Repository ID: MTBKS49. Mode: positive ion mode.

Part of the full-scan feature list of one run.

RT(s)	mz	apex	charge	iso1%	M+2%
1078	367.782	3.3e1	-	-	-
1079	114.281	4.8e1	-	-	-
1079	136.462	4.6e1	-	-	-
1079	133.976	4.2e1	-	-	-
1079	296.864	4.1e1	-	-	-
1079	366.803	4.1e1	-	-	-
1079	114.225	3.7e1	-	-	-
1079	112.960	1.2e2	-	-	-
1079	131.974	5.0e1	-	-	-
1079	485.711	4.0e1	-	-	-
1079	264.876	3.6e1	-	-	-
1079	523.681	3.2e1	-	-	-
1080	408.788	8.3e1	-	-	-
1080	303.875	7.2e1	-	-	-
1080	285.893	5.2e1	-	-	-
1080	318.797	5.1e1	-	-	-
1080	481.696	4.8e1	-	-	-
1080	289.890	7.0e1	-	-	-
1080	100.959	3.6e1	-	-	-
1080	635.607	3.0e1	-	-	-
1081	263.868	1.0e2	-	-	-
1081	299.879	5.9e1	-	-	-
1081	380.836	5.2e1	-	-	-
1081	275.881	4.5e1	-	-	-
1081	270.874	4.5e1	-	-	-
1081	480.698	6.7e1	-	-	-
1081	499.679	3.5e1	-	-	-
1082	257.855	1.2e2	-	-	-
1082	296.872	5.4e1	-	-	-
1082	511.691	3.6e1	-	-	-
1082	366.787	3.4e1	-	-	-
1082	600.613	3.4e1	-	-	-
1082	300.874	1.2e2	-	-	-
1082	244.871	8.3e1	-	-	-
1082	156.970	7.1e1	-	-	-
1082	294.872	6.3e1	-	-	-
1082	265.873	3.9e1	-	-	-
1082	177.055	3.5e1	-	-	-
1082	160.968	3.0e1	-	-	-
1083	253.855	1.3e2	-	-	-
1083	383.835	5.6e1	-	-	-
1083	597.624	4.1e1	-	-	-
1083	342.813	3.9e1	-	-	-
1083	546.674	3.8e1	-	-	-
1083	439.768	3.8e1	-	-	-
1083	718.530	3.2e1	-	-	-
1083	255.857	8.3e1	-	-	-
1083	247.864	5.9e1	-	-	-
1083	702.551	3.4e1	-	-	-
1083	437.759	3.4e1	-	-	-
1083	388.834	3.4e1	-	-	-
1083	521.676	3.4e1	-	-	-
1083	218.868	3.3e1	-	-	-
1083	119.962	3.2e1	-	-	-
1083	515.679	3.1e1	-	-	-
1084	298.869	9.7e1	-	-	-
1084	398.754	5.0e1	-	-	-
1084	577.616	3.5e1	-	-	-
1084	695.554	3.2e1	-	-	-
1084	146.979	3.0e1	-	-	-
1084	294.878	6.2e1	-	-	-
1084	406.770	6.0e1	-	-	-
1084	131.976	4.9e1	-	-	-
1084	440.755	4.6e1	-	-	-
1084	441.769	4.5e1	-	-	-
1084	600.629	3.9e1	-	-	-
1084	598.624	3.8e1	-	-	-
1084	477.688	3.4e1	-	-	-
1084	740.523	3.0e1	-	-	-
1084	454.742	3.0e1	-	-	-
1085	261.860	1.0e2	-	-	-
1085	453.776	4.3e1	-	-	-
1085	541.655	3.4e1	-	-	-
1085	705.539	3.1e1	-	-	-
1085	405.754	7.4e1	-	-	-
1085	443.770	4.5e1	-	-	-
1085	603.637	3.5e1	-	-	-
1085	503.678	3.5e1	-	-	-
1085	714.527	3.4e1	-	-	-
1086	156.968	5.9e1	-	-	-
1086	478.675	5.5e1	-	-	-
1086	441.756	5.0e1	-	-	-
1086	543.648	3.7e1	-	-	-
1086	661.570	3.5e1	-	-	-
1086	677.578	3.0e1	-	-	-
1086	149.939	7.1e1	-	-	-
1086	396.749	3.7e1	-	-	-
1086	409.751	3.7e1	-	-	-
1086	663.578	3.5e1	-	-	-
1086	516.674	3.2e1	-	-	-
1087	402.754	6.7e1	-	-	-
1087	399.747	6.0e1	-	-	-
1087	341.814	5.8e1	-	-	-
1087	664.566	3.2e1	-	-	-
1087	100.962	3.1e1	-	-	-
1087	277.868	4.5e1	-	-	-
1087	447.773	4.4e1	-	-	-
1087	686.548	3.6e1	-	-	-
1087	155.969	3.6e1	-	-	-
1087	711.540	3.0e1	-	-	-
1088	255.853	8.7e1	-	-	-
1088	404.762	7.5e1	-	-	-
1088	661.593	3.3e1	-	-	-
1088	383.841	9.0e1	-	-	-
1088	572.647	3.4e1	-	-	-
1088	662.573	3.3e1	-	-	-
1089	297.878	6.1e1	-	-	-
1089	442.759	5.8e1	-	-	-
1089	117.936	5.1e1	-	-	-
1089	546.660	4.5e1	-	-	-
1089	401.751	8.3e1	-	-	-
1089	289.890	5.2e1	-	-	-
1089	285.893	4.4e1	-	-	-
1089	343.895	3.3e1	-	-	-
1090	489.741	5.4e1	-	-	-
1090	388.840	5.4e1	-	-	-
1090	250.858	3.4e1	-	-	-
1090	603.652	3.2e1	-	-	-
1090	691.549	3.1e1	-	-	-
1090	263.864	6.6e1	-	-	-
1090	147.934	5.8e1	-	-	-
1090	407.749	5.4e1	-	-	-
1090	491.741	4.2e1	-	-	-
1090	155.003	3.5e1	-	-	-
1091	400.743	3.2e1	-	-	-
1091	397.747	3.1e1	-	-	-
1091	447.764	4.5e1	-	-	-
1091	445.758	4.1e1	-	-	-
1091	116.963	3.1e1	-	-	-
1091	340.815	3.0e1	-	-	-
1092	343.809	4.3e1	-	-	-
1092	376.839	3.6e1	-	-	-
1092	522.677	3.1e1	-	-	-
1092	385.842	9.0e1	-	-	-
1092	377.842	5.6e1	-	-	-
1093	296.870	4.2e1	-	-	-
1093	344.814	3.3e1	-	-	-
1093	374.840	3.2e1	-	-	-
1093	341.811	6.0e1	-	-	-
1093	488.738	5.8e1	-	-	-
1093	400.750	4.8e1	-	-	-
1093	443.765	4.2e1	-	-	-
1093	548.666	3.4e1	-	-	-
1094	381.840	9.1e1	-	-	-
1094	379.841	6.5e1	-	-	-
1094	341.818	5.0e1	-	-	-
1094	444.762	4.0e1	-	-	-
1094	376.846	4.0e1	-	-	-
1094	517.679	3.2e1	-	-	-
1094	384.840	1.0e2	-	-	-
1094	142.995	3.0e1	-	-	-
1095	145.930	5.1e1	-	-	-
1095	595.628	3.8e1	-	-	-
1095	388.844	6.1e1	-	-	-
1095	378.843	6.0e1	-	-	-
1095	244.868	3.4e1	-	-	-
1096	380.841	1.2e2	-	-	-
1096	485.737	4.8e1	-	-	-
1096	543.658	3.1e1	-	-	-
1096	487.748	6.3e1	-	-	-
1096	301.856	4.6e1	-	-	-
1096	493.750	3.8e1	-	-	-
1097	382.841	1.2e2	-	-	-
1097	485.748	5.7e1	-	-	-
1097	386.841	1.0e2	-	-	-
1097	337.812	3.7e1	-	-	-
1097	126.967	3.6e1	-	-	-
1097	446.751	3.4e1	-	-	-
1098	248.866	4.6e1	-	-	-
1098	345.902	3.6e1	-	-	-
1098	544.649	3.1e1	-	-	-
1098	444.769	3.8e1	-	-	-
1098	345.814	3.8e1	-	-	-
1099	378.842	5.7e1	-	-	-
1099	281.055	3.2e1	-	-	-
1099	337.820	3.2e1	-	-	-
1100	388.841	6.0e1	-	-	-
1100	338.813	3.4e1	-	-	-
1101	303.878	3.8e1	-	-	-
1101	604.652	3.2e1	-	-	-
1101	443.772	3.1e1	-	-	-
1101	343.898	3.4e1	-	-	-
1102	341.815	6.7e1	-	-	-
1102	381.843	8.0e1	-	-	-
1102	256.857	7.4e1	-	-	-
1102	347.910	4.2e1	-	-	-
1102	112.959	3.9e1	-	-	-
1102	156.968	3.9e1	-	-	-
1102	296.871	3.0e1	-	-	-
1103	403.746	5.0e1	-	-	-
1103	116.957	3.8e1	-	-	-
1103	344.816	3.7e1	-	-	-
1104	387.835	3.5e1	-	-	-
1104	281.051	3.2e1	-	-	-
1104	484.741	3.5e1	-	-	-
1105	377.835	5.6e1	-	-	-
1105	388.839	5.0e1	-	-	-
1105	386.842	1.0e2	-	-	-
1105	258.874	9.6e1	-	-	-
1105	257.855	7.0e1	-	-	-
